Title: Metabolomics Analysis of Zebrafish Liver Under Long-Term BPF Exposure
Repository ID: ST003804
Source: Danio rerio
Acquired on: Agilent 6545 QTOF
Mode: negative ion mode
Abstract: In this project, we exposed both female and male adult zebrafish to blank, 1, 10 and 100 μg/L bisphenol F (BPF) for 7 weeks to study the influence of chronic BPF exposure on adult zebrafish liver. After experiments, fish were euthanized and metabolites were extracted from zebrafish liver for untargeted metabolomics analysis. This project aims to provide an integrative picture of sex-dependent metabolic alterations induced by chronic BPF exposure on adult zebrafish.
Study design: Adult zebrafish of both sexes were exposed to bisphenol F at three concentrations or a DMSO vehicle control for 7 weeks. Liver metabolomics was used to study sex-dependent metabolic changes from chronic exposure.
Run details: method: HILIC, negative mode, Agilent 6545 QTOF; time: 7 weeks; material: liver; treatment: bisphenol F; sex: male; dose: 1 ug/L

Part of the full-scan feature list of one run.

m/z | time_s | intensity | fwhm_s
264.9 | 495 | 5.3e3 | 6
174.9 | 495 | 1.6e3 | 15
196.9 | 495 | 1.0e3 | 7
744.1 | 495 | 8.8e2 | 9
176.9 | 495 | 7.3e2 | 6
99.0 | 496 | 8.6e2 | 15
167.0 | 497 | 6.2e3 | 7
79.0 | 497 | 2.4e3 | 8
335.0 | 497 | 5.2e2 | 4
89.0 | 498 | 2.4e3 | 13
245.0 | 498 | 1.3e3 | 7
83.0 | 498 | 4.9e2 | 42
91.0 | 499 | 1.6e3 | 29
194.9 | 499 | 9.2e2 | 35
116.9 | 500 | 8.7e2 | 27
173.0 | 502 | 1.2e3 | 14
97.0 | 505 | 4.4e2 | 13
101.0 | 513 | 4.0e3 | 13
145.0 | 515 | 8.9e2 | 15
611.1 | 516 | 1.0e3 | 7
305.1 | 518 | 4.6e2 | 6
182.9 | 520 | 1.4e3 | 6
162.9 | 520 | 6.1e2 | 9
73.0 | 521 | 9.2e3 | 11
200.9 | 521 | 5.1e2 | 8
117.0 | 522 | 3.1e4 | 9
161.0 | 522 | 9.4e3 | 10
198.9 | 522 | 3.7e3 | 8
154.9 | 522 | 2.5e3 | 8
91.0 | 522 | 1.5e3 | 14
236.9 | 522 | 1.2e3 | 7
220.9 | 522 | 1.0e3 | 12
75.0 | 522 | 6.9e2 | 10
298.9 | 522 | 6.1e2 | 5
138.9 | 526 | 2.6e3 | 14
182.9 | 527 | 2.4e3 | 10
204.9 | 528 | 1.1e3 | 8
101.0 | 530 | 1.5e4 | 12
123.0 | 530 | 3.2e3 | 10
145.0 | 530 | 2.5e3 | 13
167.0 | 530 | 1.9e3 | 9
188.9 | 530 | 7.9e2 | 9
91.0 | 531 | 1.3e3 | 6
579.0 | 537 | 1.2e3 | 9
91.0 | 538 | 1.4e3 | 7
145.1 | 545 | 1.0e3 | 10
173.1 | 550 | 1.0e3 | 10
194.9 | 550 | 6.9e2 | 89
133.0 | 551 | 5.5e2 | 295
104.0 | 553 | 1.7e3 | 252
320.1 | 561 | 9.8e2 | 8
173.0 | 595 | 2.9e3 | 139
91.0 | 608 | 1.8e3 | 130
154.9 | 610 | 6.0e2 | 116
96.0 | 612 | 5.5e2 | 285
77.0 | 636 | 5.7e2 | 270
191.0 | 825 | 1.6e3 | 147
97.0 | 828 | 1.4e3 | 89
175.0 | 836 | 4.8e3 | 217
156.9 | 836 | 7.7e2 | 145
293.2 | 957 | 5.1e2 | 15
173.0 | 960 | 3.0e3 | 9
337.9 | 960 | 2.4e3 | 6
249.0 | 961 | 3.7e4 | 6
119.0 | 965 | 3.7e4 | 14
233.0 | 968 | 4.6e2 | 434
119.0 | 990 | 1.5e4 | 6
119.0 | 995 | 1.5e4 | 14
119.0 | 1020 | 1.3e4 | 15
119.0 | 1028 | 1.3e4 | 6
119.0 | 1036 | 1.3e4 | 13
119.0 | 1069 | 1.3e4 | 7
119.0 | 1086 | 1.2e4 | 16
119.0 | 1112 | 1.3e4 | 24
119.0 | 1122 | 1.2e4 | 6
119.0 | 1144 | 1.2e4 | 21
119.0 | 1150 | 1.2e4 | 18
119.0 | 1168 | 1.2e4 | 9
119.0 | 1176 | 1.2e4 | 5
119.0 | 1189 | 1.2e4 | 27
119.0 | 1227 | 1.2e4 | 6
119.0 | 1239 | 1.1e4 | 9
119.0 | 1243 | 1.2e4 | 6
119.0 | 1259 | 1.2e4 | 5
119.0 | 1271 | 1.2e4 | 4
119.0 | 1275 | 1.2e4 | 4
119.0 | 1282 | 1.2e4 | 11
119.0 | 1293 | 1.2e4 | 7
119.0 | 1310 | 1.1e4 | 6
119.0 | 1316 | 1.1e4 | 11
119.0 | 1328 | 1.2e4 | 12
119.0 | 1352 | 1.2e4 | 12
119.0 | 1356 | 1.1e4 | 4
119.0 | 1360 | 1.2e4 | 15
119.0 | 1378 | 1.2e4 | 19
119.0 | 1397 | 1.2e4 | 9
119.0 | 1406 | 1.2e4 | 10
119.0 | 1414 | 1.2e4 | 5
119.0 | 1417 | 1.2e4 | 6
119.0 | 1425 | 1.1e4 | 6
